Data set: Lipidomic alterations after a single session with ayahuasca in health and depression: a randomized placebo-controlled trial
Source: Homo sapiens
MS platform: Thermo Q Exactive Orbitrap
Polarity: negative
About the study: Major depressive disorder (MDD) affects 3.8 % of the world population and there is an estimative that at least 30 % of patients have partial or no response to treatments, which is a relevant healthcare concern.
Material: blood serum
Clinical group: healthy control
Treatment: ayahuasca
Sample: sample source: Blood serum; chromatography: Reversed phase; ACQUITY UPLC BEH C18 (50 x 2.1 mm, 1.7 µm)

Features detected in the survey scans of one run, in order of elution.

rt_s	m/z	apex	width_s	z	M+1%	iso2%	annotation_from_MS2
506	443.2470	1.3e6	7	1	39	14
507	437.2765	5.1e5	45	1	38	-
510	390.3125	2.4e6	57	-	-	-
510	459.3282	6.0e5	26	-	-	-
510	662.5286	4.7e5	45	1	46	-
514	661.5258	8.9e5	41	-	-	-
515	465.3517	6.7e5	71	-	-	-
515	466.3444	4.6e5	33	-	-	-
520	389.3094	9.7e6	61	-	-	-
520	445.3535	1.2e6	6	-	-	-	C25H49O6-
521	683.5943	9.6e5	52	-	-	-
523	465.3075	2.6e8	73	1	35	7
523	441.2631	2.4e7	76	1	28	39
523	690.5607	6.5e5	45	-	-	-
523	365.2663	6.2e5	47	-	-	-
523	531.2850	4.4e5	65	-	-	-
524	451.2921	1.6e7	72	1	27	7
524	520.2819	1.3e6	68	-	-	-
524	539.3251	6.3e5	62	-	-	-
524	466.3444	5.3e5	9	-	-	-
524	445.2576	5.2e5	63	-	-	-
525	465.3354	1.1e6	64	-	-	-
526	405.2861	7.1e6	73	-	-	-
526	885.5511	1.0e6	6	1	46	-
526	407.2826	5.0e5	52	-	-	-
528	465.0385	5.1e5	31	-	-	-
529	483.2637	7.7e5	60	1	38	-
529	585.3312	6.0e5	60	-	-	-
530	547.3130	8.4e5	56	-	-	-
532	468.3082	4.2e6	69	-	-	-
532	494.3415	1.8e6	78	-	-	-
532	465.2731	1.8e6	66	1	30	-
532	689.5581	1.3e6	45	-	-	-
532	543.2295	7.5e5	48	-	-	-
534	543.2848	2.5e6	63	1	36	-
535	465.2631	5.4e5	49	-	-	-
535	697.3271	4.3e5	61	-	-	-
536	493.3387	4.6e6	116	-	-	-
536	469.3114	5.6e5	59	-	-	-
537	465.5750	5.2e5	11	-	-	-
537	325.3112	4.4e5	13	-	-	-
540	593.2770	1.9e6	98	-	-	-
540	669.2960	1.0e6	72	-	-	-
540	853.5897	5.9e5	38	-	-	-
540	507.4780	5.5e5	29	-	-	-
541	465.3419	1.9e6	73	1	26	-
541	564.3438	1.1e6	6	1	52	-
541	603.2511	7.8e5	47	-	-	-
543	406.2891	1.9e6	70	-	-	-
545	547.2959	4.4e5	16	-	-	-
546	555.3030	2.2e6	94	-	-	-
546	670.2975	6.5e5	39	-	-	-
547	592.2818	1.7e6	100	-	-	-
547	465.0420	4.3e5	6	-	-	-
547	509.3586	5.3e5	7	-	-	-
549	591.2800	3.6e6	107	-	-	-
549	556.3044	1.0e6	89	-	-	-
550	615.3242	9.6e6	101	1	48	19
550	601.3087	8.7e5	89	-	-	-
552	618.3245	6.5e5	86	-	-	-
552	865.5796	6.2e5	25	-	-	-
557	864.5765	1.1e6	27	-	-	-	PC 38:6, C46H80NO8P [M+CH3COO]-
565	870.6238	5.2e5	43	1	59	-
568	618.2989	3.6e6	112	-	-	-
568	594.2789	7.9e5	61	-	-	-
568	620.2978	7.4e5	99	1	43	-
568	639.2645	4.8e5	107	1	45	-
575	619.3003	1.6e6	110	-	-	-
581	146.9659	8.3e6	112	-	-	-
599	670.5744	1.1e6	9	1	55	-
599	582.3776	8.7e5	13	1	35	-	LPC 18:0, C26H54NO7P [M+CH3COO]-
600	667.5998	2.6e6	15	1	48	-
601	643.5551	7.4e5	9	-	-	-
602	840.5765	1.8e6	23	1	46	18
605	549.5254	4.6e5	33	1	38	-
610	447.3336	4.6e5	16	-	-	-
610	510.3290	1.8e6	31	1	33	-
612	507.3543	1.6e7	25	1	34	7
612	483.3100	1.3e6	26	1	36	46
614	317.0370	1.6e6	138	-	-	-
615	367.3581	6.8e5	19	1	31	-
617	377.0582	7.0e5	135	-	-	-
617	137.0275	5.5e5	62	-	-	-
620	490.8732	4.9e5	39	-	-	-
621	390.9140	6.1e5	39	-	-	-
621	229.0381	5.1e5	126	-	-	-
622	210.9318	8.5e5	46	-	-	-
623	286.9122	1.1e6	43	-	-	-
623	293.8913	4.9e5	39	-	-	-
623	997.8297	9.5e5	5	1	63	-
623	238.9896	4.9e5	46	-	-	-
624	232.9790	8.2e5	40	-	-	-
624	291.0078	5.1e5	36	-	-	-
625	284.9907	1.3e6	53	-	-	-
625	965.8511	1.3e6	6	1	77	25
625	544.2871	5.1e5	35	-	-	-
625	968.8231	4.9e5	6	1	72	-
625	312.8992	4.4e5	24	-	-	-
625	434.8615	8.1e5	35	-	-	-
625	741.2976	6.9e5	18	-	-	-
625	801.2643	6.6e5	16	1	53	-
626	452.2950	2.2e6	39	-	-	-
626	234.9216	7.0e5	34	-	-	-
626	675.2914	6.8e5	39	-	-	-
626	941.8063	6.6e5	6	1	78	52
626	765.2870	5.2e5	36	-	-	-
626	688.3110	4.9e5	32	1	51	-
627	173.9575	8.8e5	39	-	-	-
627	392.9054	5.2e5	36	-	-	-
628	352.9292	2.3e6	51	-	-	-
628	470.2799	1.1e6	36	-	-	-
628	615.2709	8.4e5	17	-	-	-
628	541.3477	7.0e5	23	-	-	-
628	803.2630	5.4e5	13	-	-	-
628	537.3043	5.2e5	6	-	-	-
628	743.2955	4.6e5	15	-	-	-
628	479.3221	1.3e6	34	-	-	-
628	233.9243	1.1e6	37	-	-	-
628	591.5726	8.2e5	15	-	-	-
628	453.2894	6.6e5	17	-	-	-
628	572.8769	4.6e5	38	-	-	-
628	520.2421	4.4e5	33	-	-	-
629	292.8917	2.2e6	36	-	-	-
629	310.9022	2.2e6	40	-	-	-
629	270.9262	1.0e6	51	-	-	-
629	292.9461	8.0e5	26	-	-	-
629	255.9490	5.7e5	17	-	-	-
629	476.9844	5.0e5	57	-	-	-
630	405.2862	2.8e6	49	-	-	-
630	254.9488	1.8e6	41	-	-	-
630	444.2626	1.7e6	43	-	-	-
630	396.9310	1.1e6	48	-	-	-
630	418.9134	6.6e5	47	-	-	-
630	663.6298	4.9e5	10	1	49	-
630	603.2518	4.9e5	16	-	-	-
630	448.9970	4.5e5	51	-	-	-
630	540.3217	1.7e7	31	1	36	11
630	451.2920	7.7e6	40	-	-	-
630	442.2657	4.2e6	50	-	-	-
630	477.3257	3.5e6	28	1	41	-
630	657.3714	2.1e6	19	1	43	20
630	597.3498	8.2e5	12	1	46	-
630	643.3558	6.8e5	10	-	-	-
630	370.8690	5.9e5	31	-	-	-
630	352.9485	4.9e5	46	-	-	-
630	315.9275	4.5e5	41	-	-	-
631	523.3314	9.1e6	30	1	37	11
631	519.2403	1.3e6	31	-	-	-
631	561.2875	4.8e5	32	1	53	-
632	537.3471	1.2e8	28	1	41	12
632	513.3025	1.1e7	24	1	35	40
632	591.3183	2.3e6	30	1	43	17
632	374.8946	1.6e6	41	-	-	-
632	318.9955	7.9e5	48	-	-	-
632	660.3462	7.7e5	17	1	54	-
632	187.0099	7.0e5	44	-	-	-
632	336.9644	6.7e5	41	-	-	-
632	868.6078	5.5e5	18	-	-	-
632	360.9768	5.3e5	34	-	-	-
632	634.3286	5.0e5	11	-	-	-
633	441.2632	1.6e7	50	-	-	-
633	232.9247	6.3e6	44	-	-	-
633	443.2597	6.1e6	48	-	-	-
633	154.9474	4.5e6	49	-	-	-
633	202.9875	4.4e6	62	-	-	-
633	127.0013	2.8e6	51	-	-	-
633	217.0392	1.0e6	85	-	-	-
633	633.3271	7.2e5	14	-	-	-
633	543.2301	6.5e5	19	1	41	-
633	465.2734	6.4e5	52	-	-	-
633	687.3101	6.3e5	18	-	-	-
633	742.3373	5.9e5	18	-	-	-
633	521.2374	5.9e5	33	-	-	-
633	474.8541	5.6e5	28	-	-	-
633	216.9920	5.5e5	134	-	-	-
633	311.9018	5.1e5	28	-	-	-
633	519.2793	2.1e6	57	1	35	-
633	254.9612	1.6e6	49	-	-	-
633	543.2849	1.3e6	38	-	-	-
633	366.9935	8.2e5	48	-	-	-
633	137.0275	7.5e5	18	-	-	-
633	174.9547	5.8e5	42	-	-	-
633	689.5580	4.4e5	21	-	-	-
634	208.9347	2.2e6	41	-	-	-
634	406.2890	7.9e5	39	-	-	-
634	381.3739	6.9e5	17	1	39	-
634	330.8928	6.4e5	44	-	-	-
635	223.0201	3.4e6	93	-	-	-
635	673.3485	7.7e5	26	-	-	-
635	288.9092	6.2e5	37	-	-	-
635	465.2801	6.1e5	41	-	-	-
635	535.3859	4.8e5	26	-	-	-
635	551.3629	4.3e5	26	-	-	-
635	236.9923	2.7e6	60	1	21	-
635	215.0051	2.5e6	59	-	-	-
635	314.9280	2.1e6	45	-	-	-
635	155.9470	4.5e5	45	-	-	-
635	141.0224	4.3e5	39	-	-	-
636	412.8955	8.4e5	50	-	-	-
636	358.9461	6.2e5	39	-	-	-
